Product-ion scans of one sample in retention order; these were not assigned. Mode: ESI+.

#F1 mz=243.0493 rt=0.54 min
strong (>30%): 131.0481 187.0414 189.0575 201.0592 243.0475
medium (5-30%): 128.0723 129.0695 135.0445 142.0484 157.0645 158.0517 158.0706 159.0425 167.9852 169.0649 175.0383 177.0471 189.0341 190.0623 191.0141 196.0561 201.0946 205.1152 215.0601 216.0722 219.0104 232.0249 234.0406

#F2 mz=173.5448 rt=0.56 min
strong (>30%): 150.0171 171.0417
medium (5-30%): 119.0187 128.0215 132.0022 133.9061 137.0268 154.9382 156.9630 157.0596 162.0076 162.0377 162.1779 163.0344 168.0213

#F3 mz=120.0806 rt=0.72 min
strong (>30%): 120.0796
medium (5-30%): 78.9823

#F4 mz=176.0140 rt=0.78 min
strong (>30%): 147.0435 156.9617 158.0011 158.9694 161.0275 174.0658 176.0153
medium (5-30%): 84.9590 101.0180 126.0249 129.0167 134.9484 148.0202 159.9647 161.0169 164.9699

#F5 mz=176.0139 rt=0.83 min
strong (>30%): 84.9614 88.9538 114.9742 125.0059 130.9512 136.0019 149.0621 150.0206 152.9540 154.9311 156.9556 157.9999 158.9687 176.0107
medium (5-30%): 120.0811 157.9665 164.0018 170.0471

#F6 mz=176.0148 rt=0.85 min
strong (>30%): 95.0619 125.9931 129.0188 132.0338 134.0154 135.0222 146.9983 147.0362 152.9476 156.9626 158.0005 164.9812 176.0124
medium (5-30%): 148.0158 154.9969 158.9649 162.0724 173.8840

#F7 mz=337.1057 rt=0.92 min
strong (>30%): 337.1080
medium (5-30%): 116.0709 127.0380 128.0149 135.1168 150.0599 151.1243 155.0394 156.0402 162.0954 174.0180 206.0064 240.1270 254.1178 256.9863 276.9602 277.8904 280.9055 290.0175 291.0399 294.9140 295.0797 308.9144 312.9140 312.9444 316.0666 320.9011 334.9960

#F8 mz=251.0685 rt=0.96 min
strong (>30%): 234.9549 251.0709
medium (5-30%): 113.9667 152.9463 168.9842 182.9969 184.9710 185.0968 188.9750 198.9354 200.0376 203.0148 204.0455 212.9666 232.0329 235.9403 247.0148

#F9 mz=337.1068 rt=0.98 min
strong (>30%): 337.1096
medium (5-30%): 127.0419 137.0282 145.0510 156.0349 161.0622 163.0566 163.1404 183.0089 200.0244 210.0821 212.9856 213.0578 232.9637 268.0782 277.0281 284.8780 285.9663 305.9867 319.0689 322.8395 323.0355 335.0718
weak (<5%): 180.0661 204.9743 229.0527 273.0833 287.8996

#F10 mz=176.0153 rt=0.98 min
strong (>30%): 99.0024 132.0033 152.9937 158.9699 176.0129
medium (5-30%): 88.9533 114.9710 115.9786 129.0132 150.0125 151.9414 153.0130 157.9666

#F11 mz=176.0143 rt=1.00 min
strong (>30%): 106.9956 138.9543 158.0059 158.9664 165.9793
medium (5-30%): 102.9720 150.0139 153.0003 168.9888

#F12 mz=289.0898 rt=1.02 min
strong (>30%): 243.0448 251.0710 289.0887
medium (5-30%): 125.0699 133.8783 140.0733 153.0544 164.9852 168.9235 175.0369 179.0662 206.0244 214.9950 220.9598 229.0852 230.8862 235.1289 246.0347 246.9360 250.0141 252.9183 253.1526 263.9469 265.0239 266.2941 269.0822 276.0804 282.1653

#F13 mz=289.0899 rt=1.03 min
strong (>30%): 289.0904
medium (5-30%): 122.0614 127.0422 147.0444 159.0033 176.0407 188.0407 189.0453 202.0809 208.0094 212.9663 229.0887 233.0758 243.0397 248.0415 251.0691 252.9865 255.1192 257.0616 260.0516 264.9101 266.0741 270.0463 271.2470 272.9379 275.0783 285.0123 287.1129

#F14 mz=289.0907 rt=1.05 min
strong (>30%): 289.0901
medium (5-30%): 156.0801 159.0438 169.0636 215.0224 229.0876 242.1570 243.0503 243.1009 244.0404 245.1740 251.0682 269.0759 272.1148 276.0170 287.0768
weak (<5%): 129.0390 137.0250 185.1623 213.9017 251.0143 264.9161 265.0171 267.0004 271.0692 275.0411 285.0082 287.0619

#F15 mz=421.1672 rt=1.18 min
strong (>30%): 421.1688
medium (5-30%): 97.0638 147.0444 289.0949 308.0901 419.1641
weak (<5%): 105.0375 128.0354 178.0549 197.1129 198.0100 219.0894 229.0845 233.0628 268.0863 283.0447 305.0297 307.0861 333.1174 335.0717 342.9796 347.1694 379.0797 391.9919 400.3598 404.1493 419.0438 419.1277

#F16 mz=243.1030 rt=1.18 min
strong (>30%): 189.0585 243.1038
medium (5-30%): 85.0239 86.0943 109.0235 130.0875 131.0547 139.0164 147.0407 159.0452 167.0731 173.0634 175.0349 177.0485 180.0125 183.0198 186.1034 195.0609 198.0139 199.0451 199.1897 200.0823 203.0704 203.1785 204.0737 216.1144 219.0683 230.0784

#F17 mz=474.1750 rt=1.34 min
strong (>30%): 229.0844 345.1310
medium (5-30%): 127.0411 132.0510 146.9967 149.1066 173.0557 177.0427 216.0869 224.0374 231.0994 241.0464 243.0960 246.7184 252.0774 253.0875 260.1392 273.9730 274.0601 301.0809 309.0920 327.1238 346.1404 371.0234 379.9992 456.1607 471.2043 472.1802

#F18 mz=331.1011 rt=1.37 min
strong (>30%): 105.0339 331.1029
medium (5-30%): 91.0518 123.0420 125.0621 131.0506 149.0587 158.9945 179.0727 203.0703 207.0254 251.0997 279.0512 287.1107 297.0614 297.1120 311.1125 311.1704 312.1230 329.1157 329.1655
weak (<5%): 116.0660 117.0708 125.0263 144.0586 201.0474 259.0727 288.9695

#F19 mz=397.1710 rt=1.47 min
strong (>30%): 101.0599 117.0346 145.0293 145.0478 149.0561 177.0537 231.0515 245.1039 263.1058
medium (5-30%): 118.0764 127.0435 173.0117 176.0727 178.0346 178.0595 195.0663 203.0247 219.0194 223.0145 225.0098 227.0729 245.0235 309.0782 318.1006 329.0821 342.1317 353.0617 395.1395

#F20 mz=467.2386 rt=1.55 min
strong (>30%): 467.2380
medium (5-30%): 127.0370 160.0773 163.0418
weak (<5%): 171.1557 177.0559 182.1297 183.1336 194.0822 202.0903 205.1344 227.0967 229.0913 231.0924 236.0242 247.0300 249.0806 269.0359 275.0403 287.0483 325.0917 347.0374 386.2798 407.0293 431.0865 443.0533 459.4731 465.2143

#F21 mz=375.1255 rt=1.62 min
strong (>30%): 373.1838 375.1299
medium (5-30%): 129.0568 147.0407 151.0396 154.9653 170.9991 177.0859 198.9695 200.1196 219.1037 222.0265 236.0874 242.0424 271.0178 298.1275 314.6578 319.0019 327.1614 328.0442 328.1649 331.1305 347.1086 348.0404 352.1425 353.0804 358.2091 359.2315

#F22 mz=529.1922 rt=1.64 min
strong (>30%): 529.1893
medium (5-30%): 144.1032 177.0544 178.0554 278.1116 289.0521 467.1873 485.1780 527.1924
weak (<5%): 117.0359 121.1027 195.0570 226.0909 247.1052 261.1381 277.1469 309.1206 320.0992 326.0232 326.0654 327.1138 347.0494 396.1533 423.2228 446.8414 468.2013 511.1962 523.1118

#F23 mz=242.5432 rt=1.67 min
strong (>30%): 187.0403 189.0554 204.0919
medium (5-30%): 95.0891 142.9902 145.0542 148.0847 158.9960 163.0311 168.0370 174.9958 177.0460 185.0630 186.0255 190.0612 197.0595 201.0602 202.0596 203.0787 206.1311 211.0755 212.1304 212.7968 223.0563 232.0597 232.0792 233.0346 239.0686

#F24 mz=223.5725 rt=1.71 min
strong (>30%): 169.0437 178.0497 212.0623 221.0680
medium (5-30%): 83.0488 140.9893 148.0360 158.9973 177.0069 177.0521 180.0454 183.0334 189.0078 189.0634 191.0234 195.0136 198.0695 199.9966 203.0219 203.0588 221.0236
weak (<5%): 118.9959 128.0441 134.9877 159.0473 179.0239 205.1264 212.0270

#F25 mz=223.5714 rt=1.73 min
strong (>30%): 169.0456 212.0629 221.0679
medium (5-30%): 91.0538 98.9789 117.9975 124.9909 129.0573 143.0033 151.0387 155.0743 160.0375 161.0092 176.9788 177.0046 178.0484 179.0551 183.0011 185.0850 187.0991 189.0052 193.0284 202.0723 203.0554 206.0418 218.9945 219.0156 221.0385

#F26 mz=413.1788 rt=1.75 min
strong (>30%): 413.1801
medium (5-30%): 177.0551 385.3991 411.1131 411.1712 411.2057
weak (<5%): 125.0954 126.0727 149.0936 164.0884 178.0562 211.0275 231.1280 237.0285 251.1305 251.1671 259.0957 275.0625 277.0092 289.0939 294.0805 302.0727 306.0908 311.0966 317.0472 337.0536 357.0876 379.0312

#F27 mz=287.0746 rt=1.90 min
strong (>30%): 287.0748
medium (5-30%): 101.0272 128.9941 140.0068 161.0972 176.9797 179.0720 188.9897 189.0382 198.0387 204.0394 206.9590 207.0156 209.0346 219.0164 225.1675 229.1144 233.0230 234.0608 235.0433 244.0823 245.0343 250.9171 263.9023 265.0659 266.0981 269.0337 274.0844

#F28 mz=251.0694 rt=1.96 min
strong (>30%): 206.0809
medium (5-30%): 95.0818 98.9750 112.9943 120.0843 121.0815 146.0590 146.9012 156.9882 163.0215 167.0894 173.0108 188.0613 195.0650 203.0776 207.0819 211.0744 214.9851 215.0544 216.1321 221.0892 227.0449 229.0831 234.0636 234.9509 237.0551 243.1133 251.0704

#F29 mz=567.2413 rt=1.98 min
strong (>30%): 259.1189 481.2037 567.2399
medium (5-30%): 209.1533 227.1699 245.1061 277.1315 302.1268 337.0517 337.1015 421.1724 439.1794 463.1903 482.2054 565.1552 565.2595
weak (<5%): 151.0656 177.0536 228.1635 231.1289 252.0901 256.1196 263.1021 284.1144 291.0443 393.1637 443.1674 549.1845

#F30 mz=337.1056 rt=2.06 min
strong (>30%): 337.1043
medium (5-30%): 83.0412 95.0123 110.0677 121.0659 123.0710 170.9626 177.0129 179.0664 194.0972 195.0979 199.0331 206.8187 242.0277 251.0925 267.0378 281.0950 294.0817 294.9256 307.0591 317.1216 317.1935 318.9394
weak (<5%): 211.0163 229.0886 242.9554 272.0530 276.9090

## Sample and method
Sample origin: Citrus sinensis
Instrument: maXis 4G
Preparation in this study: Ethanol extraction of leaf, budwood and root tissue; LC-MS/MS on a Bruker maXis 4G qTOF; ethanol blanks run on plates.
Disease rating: 1
Genotype: rootstock Swingle
Setting: orchard grove
Strain: Hamlin scion
Material: Leaf
Extract: ethanol
Data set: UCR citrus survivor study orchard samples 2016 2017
